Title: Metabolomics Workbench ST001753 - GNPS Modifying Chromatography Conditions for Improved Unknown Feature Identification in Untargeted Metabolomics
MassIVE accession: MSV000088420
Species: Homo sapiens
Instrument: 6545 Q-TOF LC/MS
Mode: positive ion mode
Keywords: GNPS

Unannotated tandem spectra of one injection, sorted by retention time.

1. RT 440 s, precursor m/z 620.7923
{[225.0969, 184]|[296.1341, 73]|[526.7828, 999]|[527.2838, 542]|[527.7855, 103]}

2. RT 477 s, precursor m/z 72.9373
{[42.0338, 70]|[44.9959, 36]|[45.0336, 41]|[55.0546, 97]|[55.9347, 624]|[56.0497, 80]|[56.0580, 120]|[56.9650, 63]|[57.0574, 179]|[58.0608, 35]|[72.9374, 999]}

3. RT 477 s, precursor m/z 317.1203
{[70.0669, 208]|[84.0793, 407]|[86.0958, 419]|[97.0301, 294]|[103.0938, 303]|[110.0685, 287]|[151.1242, 227]|[152.1041, 268]|[152.9996, 310]|[155.0674, 280]|[156.1114, 186]|[157.0778, 196]|[158.0930, 280]|[163.0065, 302]|[166.9787, 211]|[174.0497, 185]|[184.1687, 379]|[202.0334, 242]|[226.0635, 273]|[227.0743, 227]|[241.1081, 196]|[252.9783, 315]|[281.1434, 196]|[282.1077, 197]|[288.2009, 211]|[299.1418, 186]|[299.2047, 311]|[317.1193, 999]}

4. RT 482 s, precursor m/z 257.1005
{[40.9616, 212]|[45.0344, 187]|[57.0704, 240]|[58.0658, 343]|[69.0712, 172]|[70.0644, 152]|[84.0790, 310]|[85.0273, 218]|[87.0560, 212]|[98.0962, 327]|[104.1043, 182]|[107.0866, 321]|[110.0722, 203]|[119.8753, 237]|[124.9979, 154]|[126.0657, 158]|[142.0431, 250]|[151.0403, 295]|[154.0063, 158]|[156.9550, 280]|[159.0252, 269]|[168.9946, 219]|[199.9545, 192]|[212.0878, 287]|[220.0374, 313]|[224.9216, 159]|[224.9901, 181]|[257.0997, 999]}

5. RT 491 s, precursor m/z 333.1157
{[146.0595, 22]|[159.0909, 18]|[188.0693, 113]|[205.0958, 12]|[255.1106, 21]|[273.1223, 78]|[275.1087, 214]|[315.1337, 67]|[333.1144, 999]}

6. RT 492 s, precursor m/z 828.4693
{[185.0573, 18]|[199.0670, 45]|[293.0733, 8]|[313.1843, 13]|[344.1496, 14]|[347.0136, 8]|[366.1174, 37]|[396.1865, 19]|[405.9317, 14]|[422.1262, 22]|[441.2653, 12]|[587.0061, 34]|[619.0957, 6]|[640.3063, 32]|[680.1027, 27]|[683.3434, 25]|[684.3279, 23]|[687.1360, 22]|[690.7535, 41]|[696.1605, 23]|[703.3481, 10]|[741.0306, 26]|[789.1281, 7]|[804.6509, 12]|[805.7542, 8]|[822.2990, 7]|[825.3554, 48]|[828.4663, 999]}

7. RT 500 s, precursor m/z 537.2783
{[60.0446, 100]|[70.0661, 111]|[110.0711, 115]|[116.0691, 82]|[133.0970, 106]|[183.1123, 83]|[197.1000, 218]|[208.0669, 109]|[209.1230, 74]|[225.0973, 982]|[281.0438, 77]|[295.1138, 79]|[296.1323, 999]|[359.1258, 75]|[361.0867, 79]|[381.2244, 127]|[409.2169, 739]|[424.1854, 386]|[426.2433, 185]|[472.2238, 97]|[484.2300, 131]|[505.2563, 77]|[509.2710, 101]|[510.2631, 90]|[519.2640, 177]|[522.2004, 79]|[524.7126, 86]|[537.2761, 424]}

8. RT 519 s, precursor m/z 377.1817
{[58.0835, 199]|[59.0681, 332]|[70.0846, 999]|[72.1005, 429]|[98.0809, 97]|[103.0969, 155]|[110.0838, 86]|[120.1031, 65]|[125.0227, 210]|[127.1089, 86]|[129.1244, 79]|[159.1155, 134]|[167.1050, 150]|[169.0478, 59]|[169.1563, 100]|[184.1329, 100]|[212.1253, 53]|[227.1265, 144]|[257.1133, 103]|[263.1604, 144]|[280.1715, 74]|[288.1902, 63]|[314.1733, 108]|[328.6966, 172]|[333.2139, 286]|[359.1941, 61]|[360.1787, 101]|[377.1863, 90]}

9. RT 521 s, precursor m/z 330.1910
{[70.0834, 415]|[71.0880, 192]|[72.1006, 78]|[84.0590, 70]|[85.0490, 552]|[87.0642, 226]|[95.1066, 336]|[100.1331, 106]|[110.0938, 73]|[113.0813, 64]|[123.1021, 679]|[129.1233, 118]|[131.0933, 248]|[136.1001, 184]|[147.1350, 126]|[151.0972, 999]|[152.1031, 103]|[159.1124, 170]|[169.1068, 103]|[193.1098, 64]|[200.1269, 114]|[225.1341, 69]|[238.0134, 100]|[240.0723, 101]|[253.1291, 130]|[260.1037, 118]|[270.0766, 114]|[270.1852, 75]}

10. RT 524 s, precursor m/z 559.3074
{[70.0846, 172]|[72.1002, 123]|[86.1170, 163]|[155.1039, 485]|[159.1142, 44]|[226.1780, 149]|[227.1250, 87]|[254.1730, 999]|[255.1756, 76]|[278.1745, 48]|[306.1884, 86]|[333.2142, 228]|[339.2602, 364]|[341.2010, 60]|[367.2549, 674]|[405.2521, 50]|[426.2908, 60]|[436.2773, 139]|[454.2839, 415]|[455.2876, 56]|[462.2727, 40]|[472.2956, 46]|[523.3004, 53]|[541.3147, 130]|[542.3099, 45]}

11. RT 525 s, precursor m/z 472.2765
{[70.0855, 161]|[72.0895, 43]|[72.1005, 89]|[86.1164, 83]|[115.1065, 43]|[116.0914, 119]|[129.1218, 43]|[155.1042, 536]|[157.1200, 62]|[167.1127, 41]|[185.1875, 115]|[199.1517, 45]|[201.1472, 110]|[213.1835, 55]|[226.1793, 138]|[229.1416, 48]|[252.1901, 55]|[254.1737, 999]|[255.1761, 78]|[270.2082, 41]|[339.2593, 175]|[340.2601, 55]|[341.1703, 46]|[367.2541, 198]|[391.9851, 42]|[437.1835, 47]|[447.2523, 44]}

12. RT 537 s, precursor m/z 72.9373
{[42.0351, 33]|[43.0183, 24]|[45.0341, 162]|[55.9347, 533]|[56.0552, 48]|[57.0573, 84]|[58.0608, 37]|[72.9371, 999]}

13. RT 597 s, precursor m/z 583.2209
{[407.1881, 750]|[408.1895, 75]|[583.2189, 999]}

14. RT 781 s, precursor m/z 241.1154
{[43.0190, 157]|[56.0199, 210]|[58.9950, 199]|[69.0309, 196]|[70.9429, 999]|[70.9673, 79]|[85.0682, 271]|[107.9856, 455]|[124.0373, 431]|[162.1264, 995]|[162.1768, 80]|[182.0762, 84]|[192.2482, 61]|[195.0862, 199]|[196.0693, 435]|[197.0547, 443]|[205.1325, 454]|[213.0968, 534]}

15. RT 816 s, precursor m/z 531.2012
{[70.0643, 45]|[231.0556, 43]|[277.0931, 999]|[277.1943, 49]|[278.0943, 62]|[297.0187, 42]|[355.0516, 45]|[391.8316, 52]|[404.7019, 57]}

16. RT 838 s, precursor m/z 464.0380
{[149.0726, 93]|[204.0443, 165]|[282.1235, 67]|[297.1457, 230]|[320.1363, 999]|[321.1379, 50]|[328.1103, 953]|[329.1148, 61]|[350.0925, 54]|[384.0795, 196]|[446.3232, 101]|[464.0341, 165]}

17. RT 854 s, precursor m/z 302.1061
{[162.0546, 72]|[200.1047, 72]|[214.0842, 127]|[228.1012, 220]|[241.0885, 71]|[242.0977, 73]|[256.0976, 999]|[274.1086, 42]|[284.1024, 94]}

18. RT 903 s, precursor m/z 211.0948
{[81.0707, 40]|[85.0274, 46]|[105.0692, 115]|[121.0647, 49]|[135.0792, 141]|[150.0660, 50]|[151.0748, 999]|[151.1105, 69]|[165.0905, 688]|[193.0855, 52]}

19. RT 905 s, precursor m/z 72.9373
{[44.0494, 47]|[45.0340, 113]|[55.0548, 81]|[55.9348, 811]|[56.0493, 112]|[57.0572, 104]|[72.9371, 999]}

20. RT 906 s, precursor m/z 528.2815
{[60.0446, 41]|[86.0966, 999]|[132.1016, 286]|[245.1850, 71]|[251.1494, 68]}

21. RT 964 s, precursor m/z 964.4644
{[120.0794, 11]|[143.1160, 20]|[241.0803, 14]|[252.0931, 13]|[300.1552, 14]|[540.2233, 21]|[552.3099, 10]|[558.2296, 36]|[653.3127, 11]|[665.3173, 12]|[671.3240, 105]|[672.3184, 13]|[781.3590, 11]|[794.9473, 10]|[799.3804, 107]|[800.3901, 20]|[831.3817, 17]|[863.2383, 11]|[867.6923, 11]|[869.1810, 15]|[888.2333, 14]|[888.4444, 16]|[890.9456, 13]|[922.7113, 10]|[934.3645, 14]|[946.4478, 19]|[952.4207, 12]|[964.4604, 999]}

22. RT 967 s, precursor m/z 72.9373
{[44.0494, 47]|[45.0339, 113]|[55.0545, 57]|[55.9346, 845]|[56.0496, 67]|[57.0567, 60]|[72.9370, 999]}

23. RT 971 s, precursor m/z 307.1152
{[57.0693, 357]|[74.9883, 306]|[84.0420, 130]|[93.9736, 233]|[121.0983, 249]|[123.0800, 178]|[135.0705, 237]|[137.0494, 310]|[151.1126, 364]|[161.0063, 271]|[167.0676, 253]|[173.0823, 187]|[175.0302, 191]|[178.0562, 181]|[183.1139, 205]|[187.0725, 214]|[195.0411, 252]|[201.1098, 194]|[205.0391, 186]|[209.0743, 259]|[216.0447, 132]|[220.8003, 163]|[245.1443, 129]|[247.1690, 126]|[251.1228, 278]|[261.1954, 196]|[270.8023, 125]|[307.1168, 999]}

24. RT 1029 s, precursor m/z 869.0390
{[86.0971, 307]|[187.1466, 146]|[204.0849, 202]|[215.1378, 606]|[243.1312, 171]|[318.1271, 159]|[344.1829, 754]|[458.2595, 143]|[524.2681, 142]|[585.2707, 661]|[655.8287, 194]|[662.7505, 221]|[707.8687, 161]|[716.9619, 189]|[717.6170, 193]|[719.2956, 677]|[719.7876, 158]|[728.8708, 258]|[729.1255, 404]|[752.3258, 192]|[754.9782, 172]|[792.3692, 140]|[809.2691, 163]|[813.7919, 163]|[844.3676, 162]|[863.3553, 184]|[865.4313, 158]|[869.0328, 999]}

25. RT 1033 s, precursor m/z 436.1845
{[69.0687, 64]|[74.0960, 41]|[138.0511, 999]|[175.1146, 69]|[223.0951, 50]|[277.1270, 211]|[321.1182, 145]}

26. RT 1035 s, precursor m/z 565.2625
{[199.0169, 130]|[389.2254, 999]|[390.2292, 89]|[565.2584, 598]}

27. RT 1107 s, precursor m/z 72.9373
{[43.0182, 111]|[43.0370, 56]|[44.9911, 38]|[45.0342, 38]|[55.9345, 918]|[72.9372, 999]}

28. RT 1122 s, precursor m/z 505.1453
{[113.9627, 402]|[154.9900, 143]|[193.9189, 768]|[234.9465, 229]|[343.1338, 601]|[344.1387, 46]|[384.1582, 47]|[423.0905, 999]|[424.0921, 108]}

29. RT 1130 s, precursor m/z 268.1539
{[58.0722, 102]|[71.0482, 60]|[82.0650, 47]|[85.0280, 47]|[117.0722, 61]|[136.0611, 67]|[145.0997, 463]|[161.0949, 62]|[163.1485, 63]|[173.0951, 999]|[177.0890, 233]|[178.0939, 88]|[180.1444, 52]|[190.0959, 46]|[191.1049, 312]|[205.1218, 378]|[207.0984, 123]|[208.1025, 126]|[233.1149, 407]|[250.1779, 50]|[251.1221, 47]}

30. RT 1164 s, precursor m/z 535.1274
{[165.0898, 61]|[235.0414, 53]|[251.0341, 358]|[253.0138, 221]|[279.0295, 53]|[295.0245, 215]|[359.2164, 69]|[385.1432, 58]|[387.1203, 48]|[429.1340, 999]|[430.1363, 130]|[431.1128, 258]|[455.1126, 155]|[473.1235, 522]|[474.1278, 55]|[475.1025, 203]|[517.1132, 438]|[518.1179, 65]}
